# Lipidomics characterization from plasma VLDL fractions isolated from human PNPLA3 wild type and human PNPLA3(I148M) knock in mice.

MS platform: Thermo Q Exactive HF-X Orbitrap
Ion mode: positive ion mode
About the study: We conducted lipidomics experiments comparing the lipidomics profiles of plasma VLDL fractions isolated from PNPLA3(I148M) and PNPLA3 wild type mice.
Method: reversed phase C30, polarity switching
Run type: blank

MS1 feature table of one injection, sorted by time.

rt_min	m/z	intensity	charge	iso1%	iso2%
21.42	769.6932	2.7e5	-	-	-
21.42	407.3350	2.2e5	-	-	-
21.42	876.7591	2.0e5	-	-	-
21.42	506.5128	1.9e5	-	-	-
21.44	237.1335	2.5e5	-	-	-
21.44	732.7257	2.4e5	-	-	-
21.45	836.7704	3.7e5	-	-	-
21.45	232.1544	3.0e5	-	-	-
21.45	1013.0187	2.7e5	-	-	-
21.45	244.1403	2.4e5	-	-	-
21.45	759.2233	2.3e5	-	-	-
21.45	311.2556	2.1e5	-	-	-
21.45	335.9779	2.0e5	-	-	-
21.45	750.7529	2.0e5	-	-	-
21.45	341.1112	1.7e5	-	-	-
21.46	444.3236	2.8e5	-	-	-
21.46	567.4925	2.5e5	-	-	-
21.49	246.1277	5.1e5	-	-	-
21.49	799.6502	4.5e5	1	70	-
21.49	343.2242	2.1e5	-	-	-
21.49	268.1397	1.9e5	-	-	-
21.49	301.1259	1.9e5	-	-	-
21.51	268.1760	2.7e5	-	-	-
21.51	351.3296	2.7e5	-	-	-
21.51	706.6417	2.3e5	-	-	-
21.51	475.4626	1.8e5	-	-	-
21.52	739.6002	2.8e5	-	-	-
21.52	798.7209	2.5e5	-	-	-
21.52	706.6970	2.3e5	-	-	-
21.54	388.2540	2.7e5	-	-	-
21.54	457.2770	2.3e5	-	-	-
21.54	373.1832	1.9e5	-	-	-
21.54	365.1922	1.8e5	-	-	-
21.55	267.1565	2.1e5	-	-	-
21.57	239.0800	3.2e5	-	-	-
21.57	293.2697	2.5e5	-	-	-
21.57	686.6547	2.5e5	-	-	-
21.57	289.1620	2.4e5	-	-	-
21.57	1069.0820	2.3e5	-	-	-
21.57	307.2488	2.2e5	-	-	-
21.58	283.2244	3.9e5	-	-	-
21.58	226.1298	2.6e5	-	-	-
21.58	231.1350	2.4e5	-	-	-
21.58	518.2598	2.3e5	-	-	-
21.58	880.9434	2.1e5	-	-	-
21.58	869.9157	2.0e5	-	-	-
21.60	341.1112	2.2e5	-	-	-
21.60	817.8165	2.2e5	-	-	-
21.60	998.0305	2.1e5	-	-	-
21.60	255.2178	2.0e5	-	-	-
21.61	309.1302	2.2e5	-	-	-
21.63	577.5128	2.6e5	-	-	-
21.63	248.1352	1.9e5	-	-	-
21.64	904.8245	2.7e5	-	-	-
21.64	219.1450	2.2e5	-	-	-
21.66	730.6593	2.8e5	-	-	-
21.66	714.6592	2.3e5	-	-	-
21.66	202.1380	2.0e5	-	-	-
21.67	771.6728	2.9e5	-	-	-
21.67	559.5563	2.7e5	-	-	-
21.67	629.6342	2.5e5	-	-	-
21.67	987.8946	2.3e5	-	-	-
21.67	759.2229	2.1e5	-	-	-
21.70	851.7893	3.9e5	-	-	-
21.70	409.1981	3.8e5	-	-	-
21.70	455.3772	3.6e5	-	-	-
21.70	406.2929	2.5e5	-	-	-
21.72	210.1601	2.6e5	-	-	-
21.72	1288.9452	2.3e5	-	-	-
21.72	942.9708	2.2e5	-	-	-
21.72	1077.1612	2.2e5	-	-	-
21.73	830.8521	2.5e5	-	-	-
21.73	758.7944	2.5e5	-	-	-
21.73	452.3576	2.4e5	-	-	-
21.73	947.9117	2.1e5	-	-	-
21.75	824.7704	5.0e5	1	70	-
21.75	650.6341	2.6e5	-	-	-
21.75	806.8145	2.4e5	-	-	-
21.75	221.1757	2.3e5	-	-	-
21.75	914.9409	2.3e5	-	-	-
21.75	369.2976	2.1e5	-	-	-
21.76	858.8828	2.4e5	-	-	-
21.77	287.1464	3.0e5	-	-	-
21.77	745.6979	2.8e5	-	-	-
21.77	241.1293	2.8e5	-	-	-
21.77	202.1380	2.6e5	-	-	-
21.77	707.4910	2.1e5	-	-	-
21.77	243.1564	2.1e5	-	-	-
21.77	212.1492	2.1e5	-	-	-
21.77	566.5405	2.0e5	-	-	-
21.77	295.2126	2.0e5	-	-	-
21.77	307.2489	1.9e5	-	-	-
21.79	732.7247	3.2e5	-	-	-
21.79	340.3321	2.1e5	-	-	-
21.80	739.6003	2.6e5	-	-	-
21.82	789.7871	3.0e5	-	-	-
21.82	671.6814	2.7e5	-	-	-
21.82	786.8257	2.5e5	-	-	-
21.83	506.5129	2.3e5	-	-	-
21.83	213.0869	2.3e5	-	-	-
21.83	295.2492	2.1e5	-	-	-
21.86	483.2718	3.0e5	-	-	-
21.86	279.1816	3.0e5	-	-	-
21.86	260.1352	2.9e5	-	-	-
21.86	1009.0607	2.7e5	-	-	-
21.86	249.1707	2.6e5	-	-	-
21.86	341.1112	2.2e5	-	-	-
21.86	685.6945	1.9e5	-	-	-
21.86	325.1978	1.8e5	-	-	-
21.88	494.4769	3.0e5	-	-	-
21.88	838.7856	2.7e5	-	-	-
21.88	263.1490	2.6e5	-	-	-
21.88	203.1390	2.2e5	-	-	-
21.88	503.4937	2.2e5	-	-	-
21.89	590.6067	2.3e5	-	-	-
21.91	734.7275	2.9e5	-	-	-
21.91	702.5375	2.9e5	-	-	-
21.91	1057.0468	2.7e5	-	-	-
21.91	425.3661	2.7e5	-	-	-
21.91	309.1304	2.4e5	-	-	-
21.92	531.5253	2.9e5	-	-	-
21.92	860.7650	2.9e5	-	-	-
21.92	944.8648	2.6e5	-	-	-
21.92	219.1450	2.5e5	-	-	-
21.92	1027.9133	2.3e5	-	-	-
21.92	241.0955	2.3e5	-	-	-
21.92	981.0301	2.0e5	-	-	-
21.92	496.3847	1.9e5	-	-	-
21.94	601.6033	3.8e5	-	-	-
21.94	224.8569	3.0e5	-	-	-
21.94	787.7830	2.7e5	-	-	-
21.94	237.1334	2.7e5	-	-	-
21.94	775.6945	2.4e5	-	-	-
21.94	232.1544	2.4e5	-	-	-
21.94	408.3315	2.4e5	-	-	-
21.95	727.6714	2.5e5	-	-	-
21.97	315.1776	2.9e5	-	-	-
21.97	235.1301	2.5e5	-	-	-
21.98	814.8572	2.6e5	-	-	-
21.98	534.5438	2.4e5	-	-	-
21.98	968.7699	2.1e5	-	-	-
22.00	1289.9494	4.2e5	1	55	-
22.00	778.7841	3.5e5	-	-	-
22.00	309.2277	3.1e5	-	-	-
22.00	430.3641	3.1e5	-	-	-
22.00	689.6425	2.5e5	-	-	-
22.00	584.4732	2.5e5	-	-	-
22.00	271.1763	2.0e5	-	-	-
22.00	345.1883	1.9e5	-	-	-
22.01	1155.1549	3.4e5	-	-	-
22.01	510.4045	3.4e5	-	-	-
22.01	229.1658	3.3e5	-	-	-
22.01	287.1464	3.0e5	-	-	-
22.01	265.1656	2.7e5	-	-	-
22.01	1085.0771	2.3e5	-	-	-
22.01	267.1565	2.1e5	-	-	-
22.03	646.6688	5.0e5	-	-	-
22.03	415.3028	2.7e5	-	-	-
22.03	249.1706	2.3e5	-	-	-
22.03	999.9794	2.3e5	-	-	-
22.03	230.1241	2.0e5	-	-	-
22.03	240.1705	2.0e5	-	-	-
22.04	244.1655	3.7e5	-	-	-
22.04	620.5986	3.5e5	-	-	-
22.04	329.0049	3.4e5	-	-	-
22.06	681.5946	3.4e5	-	-	-
22.06	1014.9980	3.3e5	-	-	-
22.06	787.6881	2.9e5	-	-	-
22.06	340.3321	2.6e5	-	-	-
22.06	714.6589	2.6e5	-	-	-
22.06	320.2557	2.3e5	-	-	-
22.06	307.2488	2.3e5	-	-	-
22.07	869.9155	2.7e5	-	-	-
22.07	980.0182	2.4e5	-	-	-
22.07	222.1712	2.3e5	-	-	-
22.09	564.5362	4.2e5	-	-	-
22.09	259.1400	2.9e5	-	-	-
22.09	266.1473	2.7e5	-	-	-
22.09	313.1166	2.7e5	-	-	-
22.10	904.8332	2.7e5	-	-	-
22.11	341.1116	3.2e5	-	-	-
22.11	1112.1062	2.6e5	-	-	-
22.11	606.6032	2.5e5	-	-	-
22.11	723.7225	2.4e5	-	-	-
22.11	862.8784	2.4e5	-	-	-
22.11	246.1207	1.8e5	-	-	-
22.13	726.6915	2.5e5	-	-	-
22.13	289.1620	2.2e5	-	-	-
22.14	732.7239	3.2e5	-	-	-
22.16	878.8172	3.0e5	-	-	-
22.17	503.4938	2.5e5	-	-	-
22.17	438.2272	2.1e5	-	-	-
22.20	719.6504	2.5e5	-	-	-
22.20	407.3348	2.2e5	-	-	-
22.22	852.8020	3.9e5	1	56	-
22.22	309.2277	3.3e5	-	-	-
22.22	845.8486	2.9e5	-	-	-
22.22	708.7051	2.5e5	-	-	-
22.22	995.0743	2.4e5	-	-	-
22.22	1007.0450	2.4e5	-	-	-
